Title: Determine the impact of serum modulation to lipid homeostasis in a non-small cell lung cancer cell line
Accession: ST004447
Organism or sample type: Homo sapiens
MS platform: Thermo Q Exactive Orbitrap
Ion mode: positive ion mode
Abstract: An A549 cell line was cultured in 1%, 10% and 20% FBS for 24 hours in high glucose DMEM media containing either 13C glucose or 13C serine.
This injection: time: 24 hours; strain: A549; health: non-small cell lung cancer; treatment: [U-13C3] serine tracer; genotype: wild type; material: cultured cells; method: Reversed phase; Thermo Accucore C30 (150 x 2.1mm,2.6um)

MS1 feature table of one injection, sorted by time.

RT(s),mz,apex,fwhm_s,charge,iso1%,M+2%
1118,802.571,1.8e5,9,1,81,-
1118,615.449,1.1e5,3,-,-,-
1118,1024.697,1.0e5,5,-,-,-
1118,329.210,8.5e4,5,-,-,-
1118,858.598,3.1e5,15,-,-,-
1118,609.523,2.6e5,7,1,41,-
1118,1036.260,1.3e5,9,-,-,-
1118,493.472,1.1e5,5,-,-,-
1119,757.621,3.7e5,9,-,-,-
1119,796.298,3.6e5,4,-,-,-
1119,761.220,2.9e5,2,-,-,-
1119,848.556,1.8e5,5,-,-,-
1119,774.530,1.7e5,5,-,-,-
1119,585.523,1.7e5,10,-,-,-
1119,417.729,1.4e5,4,-,-,-
1119,1073.308,9.9e4,4,-,-,-
1119,861.668,4.7e5,8,1,50,37
1119,788.515,2.8e5,6,-,-,-
1119,708.510,2.4e5,33,-,-,-
1119,819.375,1.9e5,5,-,-,-
1119,552.273,1.6e5,24,-,-,-
1119,685.435,1.4e5,6,-,-,-
1119,780.212,1.3e5,45,3,134,-
1119,716.200,1.3e5,14,-,-,-
1119,656.544,1.2e5,15,-,-,-
1119,804.490,1.1e5,7,-,-,-
1119,848.514,9.9e4,13,-,-,-
1120,846.634,3.1e5,8,1,62,-
1120,617.466,2.5e5,258,-,-,-
1120,299.200,1.8e5,23,-,-,-
1120,859.601,1.8e5,11,-,-,-
1121,908.621,1.6e5,11,-,-,-
1121,468.389,1.2e5,5,-,-,-
1121,806.567,1.6e5,19,-,-,-
1121,704.521,1.4e5,8,-,-,-
1121,972.249,1.4e5,42,-,-,-
1121,341.304,1.2e5,11,-,-,-
1121,455.409,1.0e5,3,-,-,-
1121,665.496,1.0e5,5,-,-,-
1122,745.208,2.8e5,9,-,-,-
1122,1147.326,1.4e5,14,-,-,-
1122,285.100,1.0e5,3,-,-,-
1122,666.638,3.4e5,8,1,53,-
1122,715.546,2.7e5,8,-,-,-
1122,815.526,1.7e5,9,-,-,-
1123,605.551,5.5e5,9,-,-,-
1123,744.206,3.5e5,10,-,-,-
1123,336.201,8.1e4,6,-,-,-
1123,746.203,1.6e5,7,-,-,-
1123,808.516,1.5e5,6,-,-,-
1123,570.508,1.3e5,7,-,-,-
1123,863.678,1.1e5,6,-,-,-
1123,287.200,1.0e5,6,-,-,-
1123,865.641,9.1e4,5,-,-,-
1123,541.291,8.7e4,6,-,-,-
1124,714.542,5.3e5,9,-,-,-
1124,791.560,5.3e5,11,1,40,-
1124,814.523,3.5e5,9,-,-,-
1124,806.508,2.4e5,6,-,-,-
1124,716.437,1.1e5,6,-,-,-
1124,419.315,1.1e5,33,-,-,-
1124,290.159,9.5e4,6,-,-,-
1124,1314.312,9.3e4,6,-,-,-
1125,606.554,2.5e5,9,-,-,-
1125,764.559,2.5e5,10,1,60,-
1125,672.488,2.1e5,46,-,-,-
1125,310.143,1.2e5,22,-,-,-
1125,322.185,8.7e4,8,-,-,-
1125,828.641,3.6e5,7,-,-,-
1125,586.307,3.3e5,978,-,-,-
1125,712.607,2.3e5,7,-,-,-
1125,850.632,2.1e5,32,-,-,-
1125,572.488,1.3e5,10,-,-,-
1125,588.316,1.0e5,13,-,-,-
1126,1040.334,3.3e5,5,1,88,92
1126,564.524,2.4e5,5,-,-,-
1126,562.517,1.8e5,4,-,-,-
1126,816.585,1.5e5,19,-,-,-
1126,737.636,1.5e5,5,-,-,-
1126,1146.325,1.1e5,6,-,-,-
1126,496.275,1.0e5,6,-,-,-
1126,528.374,9.8e4,5,-,-,-
1126,465.216,9.2e4,5,-,-,-
1127,813.521,2.5e5,9,-,-,-
1127,600.468,1.3e5,20,-,-,-
1127,538.163,1.2e5,36,-,-,-
1127,588.353,9.4e4,6,-,-,-
1127,535.483,8.7e4,11,-,-,-
1127,815.551,3.1e5,13,1,71,-
1127,805.358,1.1e5,4,-,-,-
1128,851.629,4.1e5,9,1,60,-
1128,866.540,1.4e5,13,-,-,-
1128,696.687,1.0e5,9,-,-,-
1128,1100.274,9.1e4,6,-,-,-
1129,332.320,4.9e5,5,1,20,-
1129,596.469,2.7e5,6,1,42,-
1129,539.542,2.6e5,9,-,-,-
1129,630.331,1.7e5,55,-,-,-
1129,788.515,1.5e5,8,-,-,-
1129,574.533,1.4e5,5,-,-,-
